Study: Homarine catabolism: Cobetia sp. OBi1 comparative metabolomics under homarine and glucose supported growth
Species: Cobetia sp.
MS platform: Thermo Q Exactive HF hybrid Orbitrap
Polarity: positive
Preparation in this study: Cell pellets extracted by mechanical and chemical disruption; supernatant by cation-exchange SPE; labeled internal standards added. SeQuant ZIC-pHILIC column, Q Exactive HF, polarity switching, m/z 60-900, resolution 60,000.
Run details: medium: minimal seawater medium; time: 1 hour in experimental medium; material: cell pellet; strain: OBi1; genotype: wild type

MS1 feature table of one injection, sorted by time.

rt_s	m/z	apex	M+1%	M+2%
315	400.245	8.0e3	-	-
316	445.166	9.0e3	-	-
316	183.010	8.3e3	-	-
317	191.111	1.2e4	-	-
317	552.872	1.2e4	-	-
317	536.166	1.0e4	-	-
318	194.998	1.2e4	-	-
318	721.507	9.6e3	-	-
318	252.110	8.0e3	-	-
318	193.095	7.9e3	-	-
319	187.108	2.5e4	-	-
319	182.118	1.2e4	-	-
319	166.059	9.9e3	-	-
319	429.017	9.5e3	-	-
319	219.900	9.4e3	-	-
319	134.097	8.7e3	-	-
320	423.183	1.3e4	-	-
321	78.034	1.6e4	-	-
321	428.276	1.2e4	-	-
321	136.995	1.2e4	-	-
321	474.895	8.9e3	-	-
322	97.051	1.8e4	-	-
322	213.094	1.0e4	-	-
323	120.067	3.1e4	-	-
323	288.944	1.7e4	-	-
323	354.940	1.7e4	-	-
323	475.298	1.4e4	-	-
323	186.953	1.1e4	-	-
324	80.050	4.0e4	-	-
324	170.060	3.0e4	-	-
324	335.979	2.5e4	-	-
324	268.155	2.4e4	-	-
324	128.954	2.2e4	-	-
324	310.045	1.9e4	-	-
324	362.218	1.3e4	-	-
324	291.273	1.1e4	-	-
324	469.939	1.1e4	-	-
324	364.234	1.0e4	-	-
325	164.074	5.0e4	-	-
325	78.035	3.3e4	-	-
325	163.076	1.6e4	-	-
325	129.067	1.1e4	-	-
326	166.073	2.9e4	-	-
326	399.109	2.0e4	-	-
326	394.354	1.1e4	-	-
327	176.140	1.6e4	-	-
327	492.325	4.3e4	-	-
327	443.032	1.4e4	-	-
327	473.958	1.2e4	-	-
328	96.077	5.2e4	-	-
328	302.306	2.0e4	-	-
328	181.015	1.8e4	-	-
328	188.958	1.8e4	-	-
328	262.238	1.3e4	-	-
328	384.359	1.3e4	-	-
329	62.983	2.6e4	-	-
329	413.156	1.7e4	-	-
329	68.050	1.5e4	-	-
329	141.640	1.4e4	-	-
329	63.064	1.4e4	-	-
330	141.507	2.5e4	-	-
330	201.132	1.4e4	-	-
331	141.197	4.1e4	-	-
331	97.051	3.5e4	-	-
331	209.013	2.2e4	-	-
332	227.022	3.1e4	-	-
333	79.042	3.2e4	-	-
335	144.087	4.7e4	-	-
335	91.042	3.5e4	-	-
335	95.069	2.2e4	-	-
336	201.137	7.7e4	-	-
336	272.970	6.5e4	-	-
336	93.041	3.4e4	-	-
336	409.177	2.1e4	-	-
336	94.053	1.9e4	-	-
337	140.639	7.8e4	-	-
337	164.062	6.5e4	-	-
337	120.067	6.2e4	-	-
338	141.511	7.2e4	-	-
338	144.066	3.3e4	-	-
338	96.064	2.3e4	-	-
339	119.066	3.0e4	-	-
339	311.180	2.6e4	-	-
339	186.132	2.2e4	-	-
340	281.141	8.5e4	-	-
340	96.077	6.4e4	-	-
340	84.081	5.0e4	-	-
340	140.107	2.8e4	-	-
340	680.480	2.5e4	-	-
340	201.132	2.4e4	-	-
341	282.147	5.9e4	-	-
341	408.171	4.8e4	-	-
341	60.045	4.5e4	-	-
341	246.243	3.5e4	-	-
341	113.079	3.1e4	-	-
341	413.988	4.2e4	-	-
341	196.109	3.8e4	-	-
341	386.977	3.6e4	-	-
341	358.202	2.8e4	-	-
341	141.640	2.4e4	-	-
341	359.966	2.1e4	-	-
342	80.050	5.8e4	-	-
342	370.963	2.3e4	-	-
342	430.038	1.8e4	-	-
342	71.050	1.6e4	-	-
343	95.070	3.6e4	-	-
343	123.081	2.3e4	-	-
344	98.088	7.0e4	-	-
344	78.035	6.0e4	-	-
344	60.058	3.6e4	-	-
344	140.917	3.0e4	-	-
344	181.015	2.8e4	-	-
344	174.113	2.8e4	-	-
344	127.087	2.5e4	-	-
344	79.041	2.4e4	-	-
344	104.037	1.8e4	-	-
344	475.299	1.3e4	-	-
345	140.951	4.1e4	-	-
345	141.199	3.5e4	-	-
345	227.024	3.1e4	-	-
345	141.508	3.0e4	-	-
345	130.967	2.2e4	-	-
345	257.153	1.8e4	-	-
346	81.045	7.2e4	-	-
346	400.993	5.2e4	-	-
346	195.123	2.4e4	-	-
346	288.290	2.3e4	-	-
346	382.131	2.1e4	-	-
346	357.099	1.7e4	-	-
349	384.979	4.7e4	-	-
349	128.071	2.3e4	-	-
349	156.102	2.0e4	-	-
349	267.059	1.9e4	-	-
349	286.213	1.8e4	-	-
350	80.050	4.9e4	-	-
350	202.180	2.4e4	-	-
350	342.108	2.2e4	-	-
350	449.011	1.6e4	-	-
350	141.229	1.5e4	-	-
351	63.064	1.5e4	-	-
351	140.082	1.5e4	-	-
352	141.198	1.6e4	-	-
353	430.037	1.7e4	-	-
353	140.917	1.7e4	-	-
353	113.035	1.6e4	-	-
353	251.223	1.2e4	-	-
353	113.046	9.5e3	-	-
354	241.155	3.4e4	-	-
354	289.041	2.9e4	-	-
354	196.116	2.5e4	-	-
354	478.148	2.4e4	-	-
354	285.201	1.9e4	-	-
354	136.076	1.8e4	-	-
354	415.212	1.7e4	-	-
354	444.868	1.5e4	-	-
354	334.223	8.6e3	-	-
355	398.994	8.2e4	-	-
355	403.026	1.8e4	-	-
355	187.108	1.7e4	-	-
355	360.181	1.2e4	-	-
355	396.110	9.1e3	-	-
356	343.296	2.8e4	-	-
356	288.254	1.3e4	-	-
356	428.276	1.2e4	-	-
356	123.100	1.2e4	-	-
356	288.944	1.1e4	-	-
356	213.094	9.1e3	-	-
357	291.273	1.1e4	-	-
357	364.234	9.4e3	-	-
357	112.113	8.1e3	-	-
358	197.123	1.3e4	-	-
358	234.919	1.2e4	-	-
358	681.484	1.2e4	-	-
358	90.056	1.0e4	-	-
358	384.359	9.1e3	-	-
359	310.045	1.3e4	-	-
359	342.203	1.1e4	-	-
359	115.076	9.2e3	-	-
359	520.356	8.6e3	-	-
360	195.027	6.4e4	-	-
360	110.035	5.5e4	-	-
360	158.118	2.7e4	-	-
360	195.110	2.2e4	-	-
360	133.064	2.1e4	-	-
360	709.516	1.6e4	-	-
360	188.958	1.5e4	-	-
360	183.074	1.3e4	-	-
360	340.268	1.2e4	-	-
360	236.917	1.1e4	-	-
360	536.166	8.2e3	-	-
360	421.336	8.1e3	-	-
361	204.044	6.6e4	-	-
361	128.046	4.2e4	-	-
361	171.138	1.3e4	-	-
361	394.353	1.0e4	-	-
361	120.091	9.3e3	-	-
362	142.123	1.8e4	-	-
362	203.103	1.0e4	-	-
362	150.027	8.9e3	-	-
363	90.092	7.0e4	-	-
